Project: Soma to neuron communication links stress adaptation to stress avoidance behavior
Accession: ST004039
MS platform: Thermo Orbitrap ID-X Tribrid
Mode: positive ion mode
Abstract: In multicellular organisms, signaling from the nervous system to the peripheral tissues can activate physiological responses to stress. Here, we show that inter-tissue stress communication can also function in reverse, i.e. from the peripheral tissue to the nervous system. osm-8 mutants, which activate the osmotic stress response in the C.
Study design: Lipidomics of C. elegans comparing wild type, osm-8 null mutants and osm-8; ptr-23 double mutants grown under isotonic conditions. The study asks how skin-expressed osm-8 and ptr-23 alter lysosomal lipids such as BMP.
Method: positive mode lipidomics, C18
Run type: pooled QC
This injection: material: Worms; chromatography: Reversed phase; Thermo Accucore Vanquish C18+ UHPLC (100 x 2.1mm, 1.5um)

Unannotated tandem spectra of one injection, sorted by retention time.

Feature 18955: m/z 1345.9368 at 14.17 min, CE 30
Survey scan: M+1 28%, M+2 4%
439.2038 95
440.2063 93
495.2660 580
496.2694 765
497.2723 379
498.2767 86
551.3288 592
552.3318 994
553.3353 667
554.3361 147
607.3915 516
608.3947 999
609.3976 779
610.4018 218
663.4543 327
664.4574 734
665.4603 627
666.4641 207

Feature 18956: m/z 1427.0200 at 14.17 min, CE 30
184.0739 999
242.8044 745

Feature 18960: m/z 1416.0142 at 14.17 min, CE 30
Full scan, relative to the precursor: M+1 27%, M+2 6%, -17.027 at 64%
323.8944 138
344.8414 153
533.8118 164
611.5367 999
612.5381 695

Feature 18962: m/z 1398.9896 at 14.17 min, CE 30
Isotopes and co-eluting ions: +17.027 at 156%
479.9798 999
566.0226 794
607.3774 902
1017.7708 847

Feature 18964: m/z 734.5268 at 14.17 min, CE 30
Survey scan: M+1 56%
184.0739 862
367.3631 356
605.5519 999
717.7198 330

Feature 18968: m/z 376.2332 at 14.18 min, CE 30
64.5821 999
85.7306 814
101.8886 815
128.0329 817
130.6217 766
360.9550 829

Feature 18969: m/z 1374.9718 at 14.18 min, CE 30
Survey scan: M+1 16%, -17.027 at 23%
155.8705 151
161.8356 169
268.2267 136
495.2647 277
496.2712 477
497.2721 406
551.3309 372
552.3349 890
553.3350 682
554.3326 389
607.3890 342
608.3942 784
609.3959 999
610.3985 337
664.4569 672
665.4648 594
666.4611 502

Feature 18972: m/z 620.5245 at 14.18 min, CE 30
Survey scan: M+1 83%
184.0739 999
335.2559 463

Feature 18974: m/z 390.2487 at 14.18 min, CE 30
60.9527 119
69.2099 113
85.6496 109
109.9599 128
149.0234 999
304.3911 128

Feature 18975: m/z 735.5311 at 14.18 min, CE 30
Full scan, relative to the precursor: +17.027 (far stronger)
96.3207 544
118.4218 584
184.0734 701
409.6465 630
495.2661 999
607.3955 728

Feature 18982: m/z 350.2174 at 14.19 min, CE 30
60.0642 907
99.9464 911
127.9429 964
215.1586 930
292.0112 999

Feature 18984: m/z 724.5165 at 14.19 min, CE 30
257.2430 361
305.8619 356
479.1909 415
496.2713 929
497.2787 544
551.3326 548
552.3348 999
608.4016 487
609.4012 818
665.4617 527

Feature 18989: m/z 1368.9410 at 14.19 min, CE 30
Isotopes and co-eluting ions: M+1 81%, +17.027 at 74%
439.2028 120
495.2664 658
496.2695 67
551.3286 990
565.5170 300
607.3914 999
608.3958 75
663.4548 879
664.4583 94
987.2758 49

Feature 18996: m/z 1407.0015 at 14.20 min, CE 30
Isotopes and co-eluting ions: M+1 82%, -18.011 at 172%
265.1267 55
292.3144 63
293.9072 53
603.5353 999
604.5345 95

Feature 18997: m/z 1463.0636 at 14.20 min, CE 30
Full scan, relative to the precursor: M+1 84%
184.0730 999
185.2166 70
279.0142 69
396.1069 81
742.4924 71
1031.1881 72
1364.0028 77

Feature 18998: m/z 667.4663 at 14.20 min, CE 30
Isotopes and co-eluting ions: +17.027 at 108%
384.1443 34
385.1459 64
386.1516 51
440.2085 109
441.2095 241
442.2125 244
443.2154 92
496.2690 179
497.2719 623
498.2754 999
499.2783 479
552.3329 42
553.3351 229
554.3375 557
555.3406 422
609.3988 47
610.4003 177
611.4035 232

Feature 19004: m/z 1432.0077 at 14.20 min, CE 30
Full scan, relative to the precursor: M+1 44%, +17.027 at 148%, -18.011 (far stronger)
156.9882 39
203.1794 106
321.3675 40
330.2765 59
341.3047 426
342.3090 194
627.5349 999
628.5378 858
629.5346 76
1364.7134 48

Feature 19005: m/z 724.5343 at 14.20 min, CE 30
76.9761 368
101.8975 295
229.2534 337
270.2615 365
400.8834 346
495.2626 645
496.2717 669
497.2770 557
551.3333 698
552.3365 536
553.3352 999
608.3952 650
609.4022 985
652.3921 409
665.4657 378

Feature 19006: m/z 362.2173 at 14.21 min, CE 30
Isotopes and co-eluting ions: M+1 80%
57.2167 979
85.7988 847
99.0439 999
193.7134 769

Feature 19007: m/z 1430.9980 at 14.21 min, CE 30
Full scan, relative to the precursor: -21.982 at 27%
167.9012 25
203.1795 72
267.2666 30
330.2827 36
341.3052 481
342.3030 26
395.3147 28
402.1871 24
425.0342 27
627.5350 999
628.5391 103
883.6086 26
1074.2396 34

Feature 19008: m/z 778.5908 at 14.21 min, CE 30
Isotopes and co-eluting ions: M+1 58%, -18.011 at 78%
86.0965 31
116.1070 32
116.1432 370
125.0001 22
184.0732 999
185.0768 274
186.0780 124

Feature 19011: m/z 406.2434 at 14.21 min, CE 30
55.8156 783
81.0007 824
140.5101 864
181.7661 999
262.5134 784
285.8684 810

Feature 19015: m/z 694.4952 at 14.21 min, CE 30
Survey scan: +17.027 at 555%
248.9266 92
385.6972 138
439.2028 125
463.7913 98
495.2669 879
496.2719 184
551.3281 999
607.3912 881
663.4603 375

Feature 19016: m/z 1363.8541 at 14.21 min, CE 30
141.8302 185
296.9872 186
438.2099 150
642.8904 172
701.4045 999
702.4123 919
1055.2837 167

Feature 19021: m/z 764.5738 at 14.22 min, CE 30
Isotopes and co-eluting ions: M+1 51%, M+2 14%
102.1277 999

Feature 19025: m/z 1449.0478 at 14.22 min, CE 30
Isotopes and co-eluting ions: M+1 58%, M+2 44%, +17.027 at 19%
167.1906 81
184.0733 999
1187.6431 107

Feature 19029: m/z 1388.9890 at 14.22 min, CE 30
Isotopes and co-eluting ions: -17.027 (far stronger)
174.9805 180
209.8820 186
335.2587 999
343.9367 203
392.2947 293
488.3565 192

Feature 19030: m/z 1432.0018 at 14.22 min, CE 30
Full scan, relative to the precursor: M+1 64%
341.3073 479
342.3083 214
405.1838 104
414.1925 99
533.0208 103
627.5397 644
628.5373 999
629.5444 616

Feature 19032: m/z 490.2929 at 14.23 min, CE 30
72.0444 999
114.1338 304
202.1070 291
463.2114 303

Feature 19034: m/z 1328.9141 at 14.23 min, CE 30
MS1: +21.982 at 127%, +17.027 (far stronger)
439.2054 160
440.2058 160
441.2111 90
495.2659 729
496.2697 999
497.2734 541
498.2723 89
551.3289 496
552.3320 916
553.3361 539
554.3370 157
607.3903 281
608.3951 586
609.3973 460
610.4036 116
663.4534 103
664.4561 193
665.4585 220

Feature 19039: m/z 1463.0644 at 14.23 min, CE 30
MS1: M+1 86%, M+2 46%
184.0735 999
250.7898 139
275.2505 170
943.5723 149
1099.2494 161

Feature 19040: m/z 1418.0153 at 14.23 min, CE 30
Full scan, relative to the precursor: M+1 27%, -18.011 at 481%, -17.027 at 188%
353.0044 229
416.1532 219
611.5438 337
612.5447 999
613.5482 690
614.5549 310
931.2724 215

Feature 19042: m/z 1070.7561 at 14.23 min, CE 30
182.6707 829
205.3291 765
314.9791 812
365.5798 930
551.3275 921
760.8007 999

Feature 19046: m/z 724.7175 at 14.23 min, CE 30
89.9350 266
94.0055 288
123.0802 262
134.8324 225
489.5381 244
495.2699 377
496.2729 470
497.2750 240
552.3371 387
553.3392 470
608.3961 365
609.3990 999

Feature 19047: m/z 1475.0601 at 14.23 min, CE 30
184.0735 999
261.2435 247
289.9557 239
329.3419 218
691.5471 279
852.6979 258

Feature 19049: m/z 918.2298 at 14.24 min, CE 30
105.0145 606
146.1651 999
148.8683 678
172.1442 779
184.0726 706
184.9863 708
496.1599 746
780.3889 757
828.9907 695

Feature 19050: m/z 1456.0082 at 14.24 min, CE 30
197.6360 867
1095.3202 999

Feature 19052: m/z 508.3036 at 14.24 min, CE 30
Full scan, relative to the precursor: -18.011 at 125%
72.0445 936
101.4105 425
101.7189 431
339.2895 999

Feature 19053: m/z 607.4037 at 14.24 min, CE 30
383.1406 94
439.2029 378
440.2063 27
495.2653 999
496.2690 84
551.3281 286
552.3312 25

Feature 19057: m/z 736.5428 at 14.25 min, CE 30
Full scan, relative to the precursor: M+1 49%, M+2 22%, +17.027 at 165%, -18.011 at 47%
86.9400 261
421.9100 245
495.2679 907
496.2653 314
551.3304 999
607.3929 596

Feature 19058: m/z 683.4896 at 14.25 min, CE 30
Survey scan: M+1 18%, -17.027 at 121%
105.0691 40
299.9131 35
361.2741 62
440.2036 84
441.2116 121
442.2135 54
496.2693 428
497.2731 819
498.2754 619
552.3353 195
553.3354 698
554.3385 999
554.4443 81
601.4142 50
609.3984 348
610.3996 879
665.4548 55
666.4628 410

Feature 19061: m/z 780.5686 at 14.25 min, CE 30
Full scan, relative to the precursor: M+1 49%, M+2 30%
86.0963 29
118.1224 999

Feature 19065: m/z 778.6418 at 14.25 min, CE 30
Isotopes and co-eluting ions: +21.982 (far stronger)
86.0961 29
116.1431 224
124.9994 25
184.0732 999
185.0765 313
186.0777 203
187.0811 28

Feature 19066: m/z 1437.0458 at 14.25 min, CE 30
184.0734 999
259.9581 159
379.8667 170
577.5159 211
731.5071 198

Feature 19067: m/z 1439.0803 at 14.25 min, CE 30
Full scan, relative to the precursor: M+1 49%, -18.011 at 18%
165.1823 87
184.0731 999
287.2014 74
288.7085 74

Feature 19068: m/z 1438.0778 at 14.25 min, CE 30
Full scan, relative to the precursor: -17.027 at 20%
184.0731 999
258.9196 77

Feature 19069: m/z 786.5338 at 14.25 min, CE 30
86.0963 28
184.0733 999

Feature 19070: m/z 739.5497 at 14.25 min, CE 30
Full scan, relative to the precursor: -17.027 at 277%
95.0856 63
97.1015 64
120.9660 59
164.0085 109
221.0653 41
221.9350 41
238.2531 148
250.2530 999
251.2542 45
268.2633 54
348.2600 52
560.5387 181
562.5536 50
569.5394 82
570.5497 311
578.5420 47
599.5319 111
625.8642 41

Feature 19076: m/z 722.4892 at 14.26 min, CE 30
157.2010 29
269.9113 34
388.1093 35
439.2048 128
495.2662 962
496.2711 88
551.3279 999
552.3318 66
607.3911 815
608.3961 84
663.4529 358
664.4560 59

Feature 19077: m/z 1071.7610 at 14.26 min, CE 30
124.9005 855
168.8029 857
212.0343 999
247.8478 915
255.1284 900
685.5219 892
780.9846 860

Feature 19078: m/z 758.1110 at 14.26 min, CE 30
86.0964 21
184.0733 999
238.2546 38
250.2525 135
560.5428 39
616.5424 70
617.5376 22

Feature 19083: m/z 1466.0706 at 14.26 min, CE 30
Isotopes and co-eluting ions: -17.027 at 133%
184.0736 999
303.2396 240
303.7595 229

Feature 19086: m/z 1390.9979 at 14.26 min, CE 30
296.7639 761
587.5360 999
939.2356 740
1128.6888 758

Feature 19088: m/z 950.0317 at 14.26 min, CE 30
101.4486 898
216.2810 880
335.6436 941
357.7731 999

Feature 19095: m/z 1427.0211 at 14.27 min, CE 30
273.8227 864
485.2356 999

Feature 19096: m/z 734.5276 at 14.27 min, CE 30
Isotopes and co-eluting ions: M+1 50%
87.0111 449
184.0736 924
565.5182 999
601.7130 563
626.2253 523
719.9919 507

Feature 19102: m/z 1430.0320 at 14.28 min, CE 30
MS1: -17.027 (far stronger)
175.9944 477
627.5353 999

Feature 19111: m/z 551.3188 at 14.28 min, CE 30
327.0779 73
383.1409 282
439.2033 709
440.2074 48
495.2658 999
496.2697 92

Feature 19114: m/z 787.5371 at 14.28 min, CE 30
86.0964 30
124.0863 24
184.0732 999
185.0765 96

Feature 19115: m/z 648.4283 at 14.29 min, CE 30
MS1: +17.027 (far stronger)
187.1909 878
213.1566 999
241.9610 912
323.0557 912
538.8665 892
612.0129 817
